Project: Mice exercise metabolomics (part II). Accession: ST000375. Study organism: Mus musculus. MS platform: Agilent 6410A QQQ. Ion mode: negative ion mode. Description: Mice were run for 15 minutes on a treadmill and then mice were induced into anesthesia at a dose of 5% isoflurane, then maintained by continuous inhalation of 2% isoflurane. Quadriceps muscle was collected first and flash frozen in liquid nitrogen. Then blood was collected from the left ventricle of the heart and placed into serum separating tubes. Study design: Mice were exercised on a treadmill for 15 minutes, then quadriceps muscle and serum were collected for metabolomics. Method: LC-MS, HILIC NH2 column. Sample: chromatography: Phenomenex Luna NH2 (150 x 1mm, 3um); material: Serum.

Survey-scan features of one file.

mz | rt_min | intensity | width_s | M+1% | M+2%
285.108 | 20.36 | 2.3e3 | 21 | - | -
270.939 | 20.36 | 2.0e3 | 12 | - | -
204.919 | 20.36 | 1.6e3 | 29 | - | -
254.966 | 20.36 | 1.1e3 | 55 | - | -
285.054 | 20.37 | 2.4e3 | 16 | 24 | -
197.003 | 20.37 | 1.4e3 | 22 | - | -
956.976 | 20.37 | 1.1e3 | 147 | - | -
157.130 | 20.39 | 1.7e3 | 149 | - | -
137.943 | 20.39 | 1.6e3 | 21 | - | -
247.058 | 20.39 | 1.4e3 | 6 | - | -
214.924 | 20.41 | 2.0e3 | 16 | - | -
165.030 | 20.42 | 2.0e3 | 11 | - | -
294.897 | 20.42 | 1.8e3 | 25 | - | -
288.919 | 20.44 | 1.2e3 | 14 | - | -
156.992 | 20.46 | 1.6e3 | 12 | - | -
248.978 | 20.46 | 1.4e3 | 19 | - | -
196.917 | 20.46 | 1.4e3 | 55 | - | -
272.887 | 20.47 | 1.9e3 | 33 | - | -
150.955 | 20.49 | 1.4e3 | 36 | - | -
134.979 | 20.49 | 1.4e3 | 110 | - | -
188.909 | 20.52 | 2.5e3 | 10 | - | -
233.932 | 20.54 | 3.4e3 | 116 | - | -
141.023 | 20.56 | 2.0e3 | 154 | - | -
212.921 | 20.56 | 1.7e3 | 24 | - | -
192.961 | 20.56 | 1.7e3 | 14 | - | -
447.283 | 20.56 | 1.0e3 | 40 | - | -
312.901 | 20.56 | 1.0e3 | 12 | - | -
285.104 | 20.57 | 2.0e3 | 38 | - | -
254.896 | 20.57 | 1.0e3 | 10 | - | -
197.000 | 20.59 | 1.4e3 | 23 | - | -
313.940 | 20.59 | 1.2e3 | 20 | - | -
338.901 | 20.62 | 1.3e3 | 13 | - | -
211.920 | 20.62 | 1.1e3 | 10 | - | -
176.989 | 20.66 | 1.7e3 | 33 | - | -
176.938 | 20.66 | 1.6e3 | 53 | - | -
193.060 | 20.67 | 1.4e3 | 13 | - | -
270.937 | 20.69 | 2.4e3 | 43 | 22 | -
255.240 | 20.71 | 3.5e3 | 352 | - | -
233.053 | 20.71 | 1.6e3 | 41 | - | -
247.058 | 20.71 | 1.5e3 | 12 | - | -
230.866 | 20.71 | 1.2e3 | 62 | - | -
267.073 | 20.71 | 1.1e3 | 50 | - | -
294.896 | 20.72 | 1.9e3 | 15 | - | -
306.086 | 20.72 | 1.6e3 | 4 | - | -
197.003 | 20.76 | 1.4e3 | 9 | - | -
311.909 | 20.77 | 1.2e3 | 62 | - | -
134.976 | 20.79 | 1.4e3 | 7 | - | -
274.889 | 20.81 | 2.1e3 | 42 | - | -
212.919 | 20.81 | 1.7e3 | 22 | - | -
312.906 | 20.81 | 1.2e3 | 30 | - | -
195.043 | 20.81 | 1.1e3 | 28 | - | -
186.982 | 20.82 | 3.3e3 | 53 | - | -
254.903 | 20.82 | 1.3e3 | 8 | - | -
535.088 | 20.84 | 1.5e3 | 9 | - | -
313.937 | 20.84 | 1.3e3 | 29 | - | -
211.923 | 20.84 | 1.1e3 | 121 | - | -
192.961 | 20.86 | 1.4e3 | 21 | - | -
283.272 | 20.86 | 1.4e3 | 37 | - | -
168.969 | 20.86 | 1.1e3 | 46 | - | -
247.062 | 20.86 | 1.1e3 | 7 | - | -
249.033 | 20.87 | 1.7e3 | 6 | - | -
293.899 | 20.89 | 2.4e3 | 41 | - | -
272.888 | 20.91 | 1.8e3 | 33 | - | -
234.932 | 20.92 | 3.1e3 | 10 | - | -
285.107 | 20.92 | 2.1e3 | 27 | - | -
260.926 | 20.92 | 1.2e3 | 15 | - | -
98.958 | 20.94 | 1.9e3 | 163 | - | -
196.912 | 20.94 | 1.5e3 | 12 | - | -
176.936 | 20.94 | 1.4e3 | 12 | - | -
121.036 | 20.96 | 2.3e3 | 121 | - | -
254.966 | 20.96 | 1.3e3 | 35 | - | -
233.052 | 20.97 | 1.6e3 | 9 | - | -
247.057 | 20.97 | 1.4e3 | 12 | - | -
234.930 | 20.99 | 3.2e3 | 17 | - | -
294.895 | 21.01 | 2.0e3 | 11 | - | -
197.000 | 21.01 | 1.2e3 | 11 | - | -
143.115 | 21.01 | 1.1e3 | 69 | - | -
249.030 | 21.02 | 1.9e3 | 12 | - | -
150.955 | 21.02 | 1.4e3 | 22 | - | -
186.980 | 21.06 | 3.3e3 | 12 | - | -
176.939 | 21.06 | 1.4e3 | 12 | - | -
253.028 | 21.07 | 2.1e3 | 38 | - | -
208.077 | 21.09 | 3.1e3 | 120 | - | -
191.028 | 21.09 | 1.9e3 | 56 | - | -
397.871 | 21.09 | 1.2e3 | 42 | - | -
254.906 | 21.11 | 1.5e3 | 17 | - | -
211.924 | 21.11 | 1.2e3 | 12 | - | -
330.902 | 21.11 | 1.2e3 | 22 | - | -
236.870 | 21.12 | 1.1e3 | 18 | - | -
288.920 | 21.14 | 1.9e3 | 40 | - | -
248.979 | 21.14 | 1.7e3 | 45 | - | -
233.056 | 21.14 | 1.6e3 | 6 | - | -
212.922 | 21.16 | 1.5e3 | 7 | - | -
247.059 | 21.19 | 1.3e3 | 13 | - | -
285.103 | 21.27 | 2.1e3 | 5 | - | -
247.055 | 21.27 | 1.7e3 | 13 | - | -
193.060 | 21.27 | 1.6e3 | 26 | - | -
312.902 | 21.27 | 1.1e3 | 14 | - | -
209.075 | 21.27 | 1.1e3 | 39 | - | -
138.948 | 21.29 | 2.8e3 | 77 | - | -
